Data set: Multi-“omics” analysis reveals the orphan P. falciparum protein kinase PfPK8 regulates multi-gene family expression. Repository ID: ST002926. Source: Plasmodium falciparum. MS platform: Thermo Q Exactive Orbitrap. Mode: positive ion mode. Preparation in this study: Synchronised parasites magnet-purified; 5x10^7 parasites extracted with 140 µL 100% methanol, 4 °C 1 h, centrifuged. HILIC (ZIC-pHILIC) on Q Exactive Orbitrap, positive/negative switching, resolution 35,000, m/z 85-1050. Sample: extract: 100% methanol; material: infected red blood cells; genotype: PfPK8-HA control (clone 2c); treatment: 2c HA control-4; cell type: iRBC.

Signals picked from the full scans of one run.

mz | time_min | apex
878.814 | 0.16 | 1.1e5
453.412 | 0.28 | 1.4e5
340.315 | 0.34 | 1.5e5
100.112 | 0.36 | 1.3e5
453.411 | 0.46 | 1.7e5
343.306 | 0.54 | 1.7e5
340.303 | 0.58 | 4.0e5
132.965 | 0.64 | 2.1e5
100.112 | 0.64 | 1.2e5
340.315 | 0.71 | 1.8e5
100.112 | 0.77 | 1.2e5
340.225 | 0.86 | 2.3e5
100.112 | 0.86 | 1.1e5
340.191 | 0.86 | 1.1e5
340.303 | 0.87 | 3.5e5
453.411 | 0.87 | 1.8e5
340.204 | 0.89 | 2.4e5
340.315 | 1.09 | 1.6e5
340.294 | 1.21 | 1.6e5
340.216 | 1.37 | 4.6e5
453.276 | 1.37 | 2.2e5
340.215 | 1.82 | 4.1e5
453.397 | 1.82 | 1.2e5
100.112 | 1.89 | 1.2e5
340.302 | 2.06 | 4.3e5
340.203 | 2.14 | 2.0e5
453.291 | 2.16 | 1.3e5
100.112 | 2.16 | 1.2e5
340.225 | 2.17 | 2.7e5
340.316 | 2.46 | 1.2e5
340.295 | 2.47 | 1.7e5
340.225 | 2.61 | 2.6e5
340.204 | 2.62 | 1.7e5
453.410 | 2.62 | 1.5e5
213.112 | 2.65 | 1.2e5
100.112 | 2.80 | 1.2e5
347.249 | 2.84 | 1.1e5
340.216 | 2.86 | 3.8e5
340.315 | 2.86 | 1.9e5
132.965 | 2.86 | 1.4e5
130.050 | 3.08 | 2.4e5
340.216 | 3.10 | 4.7e5
101.071 | 3.10 | 3.7e5
340.316 | 3.10 | 2.2e5
270.728 | 3.10 | 2.1e5
453.276 | 3.10 | 1.9e5
209.069 | 3.10 | 1.4e5
239.127 | 3.10 | 1.2e5
132.965 | 3.18 | 1.4e5
100.112 | 3.22 | 1.2e5
340.225 | 3.27 | 1.9e5
453.410 | 3.28 | 1.8e5
340.204 | 3.28 | 1.6e5
193.095 | 3.30 | 1.2e5
340.315 | 3.41 | 1.8e5
1035.756 | 3.46 | 1.2e5
239.139 | 3.53 | 4.4e5
85.172 | 3.53 | 3.6e5
87.839 | 3.53 | 3.4e5
1052.787 | 3.53 | 2.2e5
87.614 | 3.53 | 2.1e5
1024.755 | 3.53 | 1.6e5
760.582 | 3.53 | 1.3e5
1016.785 | 3.53 | 1.3e5
270.316 | 3.53 | 1.1e5
340.303 | 3.54 | 3.3e5
976.755 | 3.54 | 1.7e5
133.086 | 3.54 | 1.4e5
1034.824 | 3.54 | 1.2e5
902.814 | 3.54 | 1.1e5
100.112 | 3.54 | 1.1e5
85.284 | 3.59 | 5.2e5
654.553 | 3.59 | 1.7e5
90.730 | 3.59 | 1.7e5
818.587 | 3.61 | 1.1e6
799.545 | 3.61 | 5.0e5
587.503 | 3.61 | 3.1e5
828.572 | 3.61 | 2.8e5
797.598 | 3.61 | 2.5e5
85.396 | 3.61 | 1.8e5
652.536 | 3.61 | 1.5e5
526.875 | 3.61 | 1.1e5
802.561 | 3.62 | 5.0e5
800.544 | 3.62 | 4.7e5
88.061 | 3.62 | 2.5e5
735.515 | 3.62 | 2.4e5
898.786 | 3.62 | 1.9e5
88.172 | 3.62 | 1.2e5
625.517 | 3.64 | 9.7e5
563.503 | 3.64 | 5.0e5
623.503 | 3.64 | 3.9e5
795.516 | 3.64 | 2.8e5
906.605 | 3.64 | 2.0e5
88.399 | 3.64 | 1.5e5
597.486 | 3.65 | 8.3e5
745.501 | 3.65 | 7.1e5
88.287 | 3.65 | 3.6e5
85.060 | 3.65 | 3.5e5
736.513 | 3.65 | 3.4e5
804.572 | 3.65 | 3.2e5
592.538 | 3.65 | 3.1e5
796.521 | 3.65 | 2.6e5
825.562 | 3.65 | 2.3e5
823.547 | 3.65 | 2.2e5
90.394 | 3.65 | 1.8e5
606.553 | 3.67 | 1.1e6
627.532 | 3.67 | 8.0e5
85.284 | 3.67 | 7.4e5
797.531 | 3.67 | 7.2e5
88.175 | 3.67 | 6.9e5
549.486 | 3.67 | 6.8e5
87.951 | 3.67 | 6.0e5
589.518 | 3.67 | 5.8e5
769.499 | 3.67 | 5.0e5
90.506 | 3.67 | 4.4e5
721.501 | 3.67 | 3.1e5
651.535 | 3.67 | 2.9e5
829.579 | 3.67 | 2.4e5
90.618 | 3.67 | 2.2e5
801.550 | 3.67 | 2.2e5
87.503 | 3.67 | 1.9e5
191.637 | 3.67 | 1.2e5
87.616 | 3.69 | 1.0e6
753.547 | 3.69 | 6.2e5
87.727 | 3.69 | 4.8e5
826.558 | 3.69 | 3.8e5
653.549 | 3.69 | 3.2e5
815.694 | 3.69 | 3.0e5
1053.792 | 3.69 | 2.4e5
85.396 | 3.69 | 1.4e5
86.172 | 3.69 | 1.1e5
808.510 | 3.70 | 5.8e5
1026.772 | 3.70 | 5.6e5
626.522 | 3.70 | 5.0e5
758.497 | 3.70 | 4.5e5
87.392 | 3.70 | 4.2e5
1018.799 | 3.70 | 2.7e5
734.497 | 3.70 | 2.3e5
90.394 | 3.70 | 2.0e5
603.583 | 3.70 | 1.4e5
577.474 | 3.70 | 1.2e5
90.058 | 3.70 | 1.2e5
1032.817 | 3.72 | 1.0e6
1054.801 | 3.72 | 4.9e5
930.605 | 3.72 | 4.7e5
903.577 | 3.72 | 4.6e5
835.532 | 3.72 | 3.9e5
1000.756 | 3.72 | 3.6e5
1059.837 | 3.72 | 3.2e5
928.591 | 3.72 | 1.7e5
824.542 | 3.72 | 1.2e5
591.534 | 3.73 | 7.0e5
1056.817 | 3.73 | 6.4e5
90.282 | 3.73 | 5.0e5
905.592 | 3.73 | 3.6e5
92.802 | 3.73 | 3.5e5
1147.323 | 3.73 | 3.2e5
590.521 | 3.73 | 3.0e5
1006.792 | 3.73 | 2.9e5
1073.310 | 3.75 | 4.7e5
87.392 | 3.75 | 4.0e5
809.514 | 3.75 | 3.4e5
866.581 | 3.76 | 4.1e5
790.248 | 3.76 | 3.9e5
1001.287 | 3.76 | 3.2e5
369.352 | 3.76 | 3.0e5
341.764 | 3.76 | 1.9e5
92.949 | 3.76 | 1.2e5
1028.788 | 3.78 | 1.1e6
703.219 | 3.78 | 9.7e5
902.575 | 3.78 | 8.8e5
894.186 | 3.78 | 7.7e5
913.234 | 3.78 | 7.5e5
876.559 | 3.78 | 6.2e5
1058.832 | 3.78 | 5.4e5
92.802 | 3.78 | 4.9e5
1210.810 | 3.78 | 4.1e5
580.493 | 3.78 | 3.1e5
1194.817 | 3.79 | 1.0e6
785.515 | 3.79 | 9.3e5
904.590 | 3.79 | 9.2e5
627.575 | 3.79 | 9.1e5
998.291 | 3.79 | 8.3e5
925.276 | 3.79 | 8.3e5
746.148 | 3.79 | 8.1e5
1002.772 | 3.79 | 7.7e5
622.541 | 3.79 | 7.7e5
820.167 | 3.79 | 7.2e5
1033.821 | 3.79 | 6.5e5
92.691 | 3.79 | 6.3e5
340.293 | 3.79 | 5.9e5
1074.302 | 3.79 | 5.9e5
968.205 | 3.79 | 4.9e5
630.195 | 3.79 | 4.8e5
646.540 | 3.79 | 4.3e5
1146.329 | 3.79 | 4.2e5
834.526 | 3.79 | 3.8e5
861.548 | 3.79 | 3.7e5
101.026 | 3.79 | 2.6e5
92.913 | 3.79 | 2.6e5
